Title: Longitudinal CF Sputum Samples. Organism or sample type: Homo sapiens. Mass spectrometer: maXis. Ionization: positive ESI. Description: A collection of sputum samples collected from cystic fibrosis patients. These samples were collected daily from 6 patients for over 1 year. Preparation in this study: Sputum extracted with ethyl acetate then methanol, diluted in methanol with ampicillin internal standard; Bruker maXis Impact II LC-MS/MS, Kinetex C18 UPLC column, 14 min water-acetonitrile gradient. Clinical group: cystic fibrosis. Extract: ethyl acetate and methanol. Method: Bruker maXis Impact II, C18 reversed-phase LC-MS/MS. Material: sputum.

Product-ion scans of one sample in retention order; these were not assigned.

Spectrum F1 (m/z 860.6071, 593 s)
184.0726(100) | 185.0765(5) | 186.0764(3) | 262.2524(11) | 263.2564(2) | 387.2907(2) | 500.4811(4) | 518.4910(17) | 519.4924(4) | 842.5961(3) | 856.7050(2) | 857.7169(4) | 858.5985(4) | 858.7246(5)

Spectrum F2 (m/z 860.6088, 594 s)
184.0729(100) | 185.0754(9) | 262.2519(32) | 263.2537(4) | 280.2620(5) | 500.4772(5) | 501.4842(4) | 518.4899(29) | 519.4915(10) | 520.4987(4) | 842.5943(6) | 856.7045(3) | 857.7181(4) | 858.7264(3)

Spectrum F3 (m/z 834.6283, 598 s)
146.9834(5) | 184.0726(100) | 185.0762(8) | 186.0781(3) | 361.2737(11) | 362.2765(3) | 474.3676(5) | 492.4771(3) | 649.5155(5) | 650.5170(3) | 773.5082(4) | 774.5105(2) | 832.5864(11) | 832.6807(3)

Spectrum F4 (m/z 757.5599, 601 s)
184.0728(100) | 185.0759(4) | 337.2749(2) | 339.2879(3) | 340.2903(1) | 363.2845(1) | 613.5554(3) | 614.5601(2) | 615.5641(2) | 617.5869(2) | 697.4724(1) | 754.5688(1) | 757.5579(3)

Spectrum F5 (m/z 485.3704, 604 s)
116.0577(10) | 140.1085(19) | 172.0785(20) | 263.0890(6) | 268.2986(18) | 319.1421(9) | 326.2884(100) | 327.2932(27) | 328.2852(6) | 336.3654(8) | 382.3688(10) | 439.3625(7) | 468.3483(7) | 485.3741(37)

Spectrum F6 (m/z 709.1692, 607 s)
104.1082(2) | 105.1136(2) | 123.0811(2) | 124.9965(3) | 137.0601(2) | 181.0852(2) | 184.0730(100) | 185.0766(37) | 186.0791(7) | 360.0280(2) | 362.0242(2) | 372.0949(2) | 707.1644(19) | 709.1711(10)

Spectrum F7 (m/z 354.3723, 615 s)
88.0784(9) | 98.9843(7) | 124.9998(13) | 125.1432(6) | 135.0823(8) | 165.0574(7) | 172.1779(7) | 184.0700(13) | 224.0949(10) | 264.2637(11) | 265.2758(7) | 284.2947(75) | 285.2934(19) | 354.3750(100)

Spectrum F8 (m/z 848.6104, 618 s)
184.0727(100) | 185.0750(6) | 250.2531(43) | 251.2566(6) | 264.2685(11) | 265.2722(5) | 268.2574(5) | 488.4828(9) | 506.4916(61) | 507.4937(21) | 508.4987(4) | 789.5736(6) | 830.5963(13) | 831.6003(7)

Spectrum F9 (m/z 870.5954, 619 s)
146.9760(8) | 152.0780(5) | 184.0738(82) | 185.0713(6) | 264.0447(4) | 282.0559(6) | 355.1729(4) | 794.5926(6) | 813.5115(5) | 813.5768(5) | 814.5965(5) | 815.5829(8) | 868.6420(5) | 870.5894(100)

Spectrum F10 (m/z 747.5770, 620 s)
109.1018(1) | 184.0729(100) | 185.0748(11) | 186.0794(3) | 361.2706(2) | 603.5333(1) | 605.5466(10) | 606.5539(5) | 607.5547(2) | 744.5687(1) | 745.5912(2)

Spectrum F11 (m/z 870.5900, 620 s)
107.0863(6) | 118.0849(12) | 146.9790(6) | 184.0728(100) | 189.1487(6) | 225.1100(6) | 251.0890(6) | 341.1346(7) | 690.6025(8) | 813.5743(20) | 814.5851(11) | 866.6664(6) | 868.6535(7) | 870.5872(70)

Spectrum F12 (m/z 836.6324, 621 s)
146.9799(4) | 184.0722(100) | 185.0753(7) | 361.2731(12) | 363.2884(5) | 364.2879(5) | 389.3095(4) | 474.3748(3) | 649.5037(3) | 653.5435(4) | 693.6125(5) | 694.6129(4) | 695.6236(6) | 834.5884(5)

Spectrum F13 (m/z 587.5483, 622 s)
85.0266(3) | 113.0578(3) | 120.0767(3) | 121.1099(3) | 138.0545(3) | 155.1435(4) | 184.0735(5) | 219.0998(3) | 253.1029(3) | 269.1710(6) | 295.1585(3) | 371.3185(3) | 569.4556(3) | 587.5464(100)

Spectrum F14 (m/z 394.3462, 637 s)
134.0959(65) | 154.1136(11) | 179.0967(7) | 185.1219(8) | 221.0758(7) | 223.1055(11) | 249.1141(7) | 267.1167(7) | 275.1720(7) | 305.2634(9) | 333.1646(6) | 335.1440(8) | 392.3340(7) | 394.3423(100)

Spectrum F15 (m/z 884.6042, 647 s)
113.0685(4) | 184.0727(68) | 185.0774(10) | 539.5161(5) | 556.5330(7) | 557.5333(5) | 558.5387(5) | 757.5256(6) | 816.5854(9) | 880.7118(8) | 881.7000(4) | 881.7292(4) | 882.7202(8) | 884.6088(100)

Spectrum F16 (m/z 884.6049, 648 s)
184.0730(57) | 185.0757(9) | 186.0784(3) | 213.1172(2) | 467.2267(3) | 538.5137(3) | 556.5286(6) | 557.5412(4) | 565.3529(3) | 880.6942(3) | 881.7415(3) | 882.5809(2) | 882.7280(10) | 884.6057(100)

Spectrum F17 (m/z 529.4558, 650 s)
107.0845(19) | 111.0876(10) | 119.0820(15) | 124.0861(10) | 132.1022(13) | 137.0959(9) | 167.0298(8) | 183.0591(10) | 255.1214(9) | 269.1430(8) | 277.1765(9) | 283.2626(18) | 527.4313(17) | 529.4571(100)

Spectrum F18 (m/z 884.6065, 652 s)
111.0823(1) | 153.1615(1) | 184.0727(27) | 184.1120(1) | 185.0755(4) | 266.9875(1) | 383.2217(1) | 539.5153(1) | 556.5212(1) | 816.5829(1) | 880.7181(1) | 881.7023(1) | 882.7269(2) | 884.6080(100)

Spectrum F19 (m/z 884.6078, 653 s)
125.0015(1) | 183.9900(1) | 184.0730(23) | 185.0733(1) | 195.1091(1) | 221.1148(1) | 322.2876(1) | 341.3070(1) | 556.5275(1) | 559.5165(1) | 880.7097(1) | 881.7157(1) | 882.7310(2) | 884.6072(100)

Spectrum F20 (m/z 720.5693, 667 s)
97.0586(2) | 104.1026(2) | 117.0701(2) | 157.0970(2) | 164.0259(2) | 184.0727(100) | 185.0741(7) | 361.2717(11) | 364.2619(4) | 478.3524(2) | 561.5147(2) | 576.5092(2) | 717.5490(2) | 718.5632(2)

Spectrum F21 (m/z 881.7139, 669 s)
125.0018(1) | 133.0826(2) | 181.0856(1) | 184.0732(100) | 185.0783(5) | 186.0814(2) | 451.3098(2) | 499.2527(1) | 501.3060(2) | 834.5841(1) | 877.6795(2) | 878.6955(13) | 879.6935(4) | 881.7127(7)

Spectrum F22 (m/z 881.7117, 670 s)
86.0981(2) | 137.1367(2) | 184.0725(100) | 185.0744(10) | 186.0764(4) | 264.2617(2) | 706.3210(2) | 743.6197(2) | 819.6238(2) | 820.6312(2) | 821.6299(2) | 877.6801(2) | 878.6958(6) | 879.6959(8)

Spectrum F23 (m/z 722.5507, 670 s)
124.9974(2) | 184.0718(75) | 185.0760(7) | 203.1755(2) | 238.0746(2) | 266.2795(3) | 269.2259(2) | 279.2700(4) | 330.2750(2) | 361.2714(12) | 362.2753(5) | 364.2604(2) | 720.5836(4) | 722.5502(100)

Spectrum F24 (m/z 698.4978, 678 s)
109.0987(11) | 119.0841(70) | 184.0721(58) | 252.2719(11) | 264.2675(100) | 265.2784(16) | 279.2584(13) | 282.2784(17) | 285.0031(15) | 337.2686(35) | 339.2865(44) | 364.2551(20) | 502.4947(11) | 520.5087(17)

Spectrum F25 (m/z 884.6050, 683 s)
184.0723(12) | 185.0806(1) | 546.5117(1) | 724.5493(1) | 880.6158(1) | 880.7035(1) | 882.7110(1) | 884.6057(100)

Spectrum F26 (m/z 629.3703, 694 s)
81.0703(4) | 108.0860(3) | 109.0978(5) | 196.1007(4) | 202.0800(3) | 223.0940(4) | 237.1090(3) | 267.1216(3) | 293.1466(3) | 329.1637(4) | 360.0905(3) | 429.3751(4) | 553.3369(5) | 629.3684(100)

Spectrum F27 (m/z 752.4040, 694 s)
164.0083(10) | 184.0737(21) | 361.2702(22) | 362.2759(7) | 387.2868(5) | 390.2732(7) | 707.4960(5) | 709.3790(100) | 709.5049(6) | 710.3832(50) | 711.3790(51) | 712.3798(28) | 713.3826(7) | 750.5412(7)

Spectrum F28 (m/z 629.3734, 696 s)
111.0088(6) | 123.0427(8) | 125.0225(6) | 181.0804(6) | 197.0842(6) | 223.1011(6) | 287.0074(6) | 299.0573(6) | 343.1654(7) | 385.1828(8) | 439.2288(9) | 473.4285(8) | 627.5384(9) | 629.3698(100)

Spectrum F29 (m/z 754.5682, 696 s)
146.9816(12) | 184.0724(20) | 337.2728(11) | 361.2744(12) | 362.2761(8) | 363.2866(8) | 573.4858(9) | 697.4761(7) | 709.3747(16) | 710.3799(66) | 711.3777(100) | 712.3817(54) | 713.3798(13) | 752.5425(6)

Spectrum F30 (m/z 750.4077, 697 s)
95.0841(3) | 164.0072(5) | 184.0728(31) | 185.0765(4) | 361.2732(11) | 362.2763(3) | 390.2760(3) | 709.3801(100) | 709.5081(3) | 710.3851(45) | 711.3807(53) | 712.3818(19) | 713.3804(3) | 748.5133(4)

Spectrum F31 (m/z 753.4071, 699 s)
146.9817(3) | 164.0070(3) | 184.0720(10) | 337.2742(5) | 361.2744(12) | 362.2750(5) | 363.2862(3) | 613.5558(4) | 709.3793(100) | 710.3849(76) | 710.5159(3) | 711.3834(87) | 712.3823(40) | 713.3865(9)

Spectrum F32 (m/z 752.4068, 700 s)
164.0113(3) | 184.0744(9) | 361.2722(9) | 362.2794(2) | 363.2875(3) | 611.5357(3) | 613.5497(3) | 709.3811(100) | 709.4966(3) | 710.3861(48) | 711.3804(71) | 712.3835(27) | 713.3874(5) | 750.5427(2)

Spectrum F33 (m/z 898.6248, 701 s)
97.0640(5) | 111.0799(5) | 121.1039(5) | 184.0742(34) | 193.0855(7) | 241.1442(5) | 317.2382(5) | 571.3163(5) | 719.6102(5) | 772.4993(6) | 830.5800(7) | 834.5833(6) | 839.5850(5) | 898.6213(100)

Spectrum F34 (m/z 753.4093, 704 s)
164.0091(4) | 184.0723(9) | 337.2729(5) | 361.2700(10) | 363.2860(5) | 613.5474(3) | 614.5543(3) | 708.4932(3) | 709.3774(100) | 709.5083(4) | 710.3829(74) | 711.3762(80) | 712.3800(38) | 713.3800(7)

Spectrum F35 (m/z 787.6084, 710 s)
164.0219(9) | 184.0721(100) | 184.1779(11) | 185.0759(21) | 458.3025(7) | 522.3473(7) | 605.5416(11) | 784.5799(8)

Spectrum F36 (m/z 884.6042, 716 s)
123.0412(7) | 124.9957(5) | 184.0739(70) | 293.1654(7) | 438.2081(6) | 557.5295(6) | 603.5338(5) | 630.5578(6) | 881.7065(11) | 881.8043(6) | 882.4438(5) | 882.6846(6) | 882.7310(10) | 884.6047(100)

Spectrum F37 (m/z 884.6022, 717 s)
166.0959(7) | 177.1284(8) | 178.1629(7) | 184.0731(87) | 185.0741(12) | 186.0792(7) | 253.1830(7) | 255.1189(7) | 271.2413(7) | 283.0215(7) | 413.2199(6) | 757.5148(9) | 882.7323(9) | 884.6075(100)

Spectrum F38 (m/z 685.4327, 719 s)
123.0403(6) | 125.0193(6) | 137.0557(6) | 165.0922(5) | 169.0920(5) | 183.0659(5) | 195.0933(5) | 237.1082(5) | 239.1299(5) | 323.1478(9) | 429.2642(5) | 683.5155(6) | 683.6028(6) | 685.4324(100)

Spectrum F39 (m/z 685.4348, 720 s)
97.0646(9) | 123.0402(10) | 209.0797(11) | 253.1241(7) | 255.1227(7) | 291.1198(9) | 313.1587(7) | 325.1592(9) | 353.2001(6) | 397.2102(9) | 398.1798(7) | 683.3231(7) | 683.5323(9) | 685.4357(100)

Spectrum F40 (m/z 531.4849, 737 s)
115.0801(7) | 123.0408(11) | 177.0917(7) | 181.0817(9) | 191.1416(7) | 193.0765(7) | 195.0958(9) | 211.0987(7) | 253.1021(9) | 280.1260(7) | 429.2437(7) | 529.3730(7) | 529.4390(13) | 531.4852(100)

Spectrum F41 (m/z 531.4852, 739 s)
123.0396(9) | 137.0579(9) | 145.1011(11) | 163.1425(9) | 207.1003(12) | 209.0719(13) | 213.0503(10) | 253.1086(9) | 283.2565(17) | 359.2620(9) | 443.3462(10) | 445.3522(11) | 529.4692(9) | 531.4800(100)

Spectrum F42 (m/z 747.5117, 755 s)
164.0082(24) | 184.0730(100) | 185.0755(15) | 361.2738(20) | 390.2743(7) | 605.4839(17) | 605.5491(19) | 606.5504(9) | 607.4959(8) | 609.5179(6) | 703.4674(20) | 704.4667(14) | 707.4897(10) | 747.5132(16)

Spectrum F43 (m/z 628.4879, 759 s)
123.0403(8) | 181.0798(9) | 183.0585(8) | 221.1155(12) | 239.0859(14) | 255.1158(12) | 293.1383(10) | 295.1488(11) | 299.0635(8) | 309.1325(8) | 313.1560(8) | 560.5008(100) | 561.4996(32) | 562.5013(11)

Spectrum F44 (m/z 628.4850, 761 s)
137.0587(20) | 209.0783(16) | 253.1050(17) | 269.1314(12) | 305.1335(10) | 309.1285(15) | 313.1959(11) | 327.1446(20) | 329.1516(11) | 355.0662(9) | 383.1670(10) | 560.4962(100) | 561.5026(44) | 562.5049(17)

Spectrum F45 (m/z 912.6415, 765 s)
165.1638(6) | 180.1051(5) | 184.0772(7) | 239.1189(6) | 253.1367(5) | 274.2783(6) | 283.0189(11) | 285.0206(5) | 337.1653(7) | 427.1593(6) | 540.5400(5) | 667.4876(5) | 909.5226(7) | 912.6412(100)

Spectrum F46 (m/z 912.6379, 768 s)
185.0755(5) | 239.0836(4) | 279.1352(5) | 283.0182(5) | 288.1885(5) | 351.1770(14) | 467.2599(5) | 555.2686(4) | 575.3027(5) | 581.3127(5) | 697.5269(5) | 746.5184(4) | 842.5963(5) | 912.6368(100)

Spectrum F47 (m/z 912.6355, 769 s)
142.1006(7) | 184.0691(7) | 237.1175(7) | 264.2729(9) | 283.0114(11) | 283.0492(7) | 343.1751(6) | 385.1954(7) | 450.3763(6) | 489.3221(6) | 495.2529(6) | 697.5191(8) | 843.5973(6) | 912.6345(100)

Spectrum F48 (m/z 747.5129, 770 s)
120.9664(17) | 164.0076(21) | 184.0725(100) | 185.0777(12) | 280.2764(7) | 361.2724(36) | 390.2776(10) | 605.4920(18) | 605.5477(19) | 606.5579(12) | 703.4689(28) | 704.4688(16) | 707.4957(7) | 747.5023(15)

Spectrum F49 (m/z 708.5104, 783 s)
184.0721(48) | 293.1427(7) | 329.1575(6) | 439.2094(6) | 453.2185(6) | 495.2619(49) | 496.2626(9) | 551.3278(77) | 552.3332(33) | 553.3300(6) | 607.3921(100) | 608.3906(30) | 663.4538(91) | 664.4509(21)

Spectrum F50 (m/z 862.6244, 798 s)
184.0719(62) | 186.0767(6) | 264.2662(68) | 265.2703(17) | 282.2795(8) | 389.3102(7) | 502.4943(18) | 520.5086(100) | 521.5116(21) | 522.5210(15) | 603.5383(23) | 604.5356(12) | 605.5386(9) | 844.6141(16)

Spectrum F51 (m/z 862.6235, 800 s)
184.0727(60) | 264.2671(67) | 265.2707(34) | 282.2786(10) | 502.4984(16) | 503.4986(14) | 520.5065(100) | 521.5076(24) | 522.5233(11) | 540.5317(12) | 603.5328(39) | 605.5425(10) | 844.6086(18) | 845.6106(12)

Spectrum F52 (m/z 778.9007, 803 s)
184.0727(100) | 361.2730(36) | 387.2892(30) | 389.3060(20) | 392.2919(12) | 591.5772(16) | 633.3517(50) | 633.8534(38) | 634.3566(11) | 639.5781(19) | 775.6387(23) | 776.5655(12) | 776.6378(19) | 778.9117(15)

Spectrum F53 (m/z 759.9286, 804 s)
138.0547(7) | 168.0633(12) | 184.0725(100) | 204.0873(20) | 264.2633(6) | 274.0917(31) | 292.1019(14) | 339.2888(9) | 340.2953(6) | 366.1381(30) | 420.3203(6) | 520.5098(16) | 615.5569(8) | 619.5979(5)

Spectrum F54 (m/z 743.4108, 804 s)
129.1002(8) | 184.0726(100) | 185.0721(9) | 339.2906(7) | 601.5239(6) | 602.5195(6) | 603.5236(5) | 605.5472(54) | 606.5508(19) | 740.6440(5) | 740.8959(10) | 741.3876(11) | 741.5652(7) | 743.4072(32)

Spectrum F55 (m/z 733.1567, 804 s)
136.0750(5) | 184.0728(100) | 185.0733(5) | 337.2744(4) | 338.2725(4) | 339.2874(19) | 340.2911(9) | 392.2895(4) | 589.5496(9) | 590.5577(5) | 591.5654(9) | 730.5728(4) | 731.6042(8) | 733.1588(16)

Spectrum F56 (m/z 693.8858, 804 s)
120.0816(17) | 175.1136(9) | 184.0721(100) | 201.1218(9) | 233.1652(17) | 261.1593(21) | 420.0480(12) | 617.6948(7) | 628.5977(13) | 628.8531(11) | 629.0943(12) | 629.3407(10) | 690.8679(8) | 693.8852(38)

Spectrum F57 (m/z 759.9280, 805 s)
168.0653(13) | 184.0731(100) | 185.0748(15) | 204.0843(38) | 264.2722(10) | 274.0908(51) | 292.0995(19) | 339.2877(19) | 366.1378(57) | 520.5050(38) | 521.5139(10) | 617.5861(15) | 619.6043(16) | 657.2343(13)

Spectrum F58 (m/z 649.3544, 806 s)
86.0944(16) | 110.0698(33) | 120.0819(16) | 129.1029(23) | 136.0777(24) | 185.0890(17) | 201.1219(29) | 207.1135(15) | 215.1365(24) | 217.1360(100) | 245.1327(24) | 315.1651(17) | 569.2935(17) | 646.6262(15)

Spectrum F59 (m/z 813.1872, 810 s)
184.0717(100) | 185.0764(7) | 204.0881(8) | 274.0880(7) | 339.2848(7) | 366.1405(11) | 474.3689(7) | 627.5458(9) | 629.5541(15) | 631.5654(6) | 669.6061(7) | 810.6050(15) | 811.5986(9) | 811.6871(6)

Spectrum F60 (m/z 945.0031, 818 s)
359.1624(44) | 364.2543(40) | 366.1426(78) | 412.4571(59) | 504.3343(41) | 595.2715(47) | 640.9868(40) | 699.3418(44) | 755.7018(52) | 759.6067(65) | 831.0519(47) | 923.0141(55) | 942.7686(40) | 944.9964(100)

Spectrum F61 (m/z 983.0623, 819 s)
129.1019(16) | 197.1654(9) | 634.4480(8) | 689.0877(9) | 717.8141(12) | 738.7630(10) | 738.8977(9) | 787.3533(9) | 790.4384(9) | 809.7862(9) | 922.0206(100) | 923.0139(13) | 923.9968(9) | 943.3055(9)

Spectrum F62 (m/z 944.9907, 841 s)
187.0569(20) | 240.1140(19) | 251.1146(23) | 303.9280(21) | 395.9632(18) | 409.3995(22) | 479.8075(20) | 524.8317(31) | 579.7906(18) | 625.8844(28) | 726.9443(17) | 782.8055(19) | 795.8724(19) | 944.9896(100)
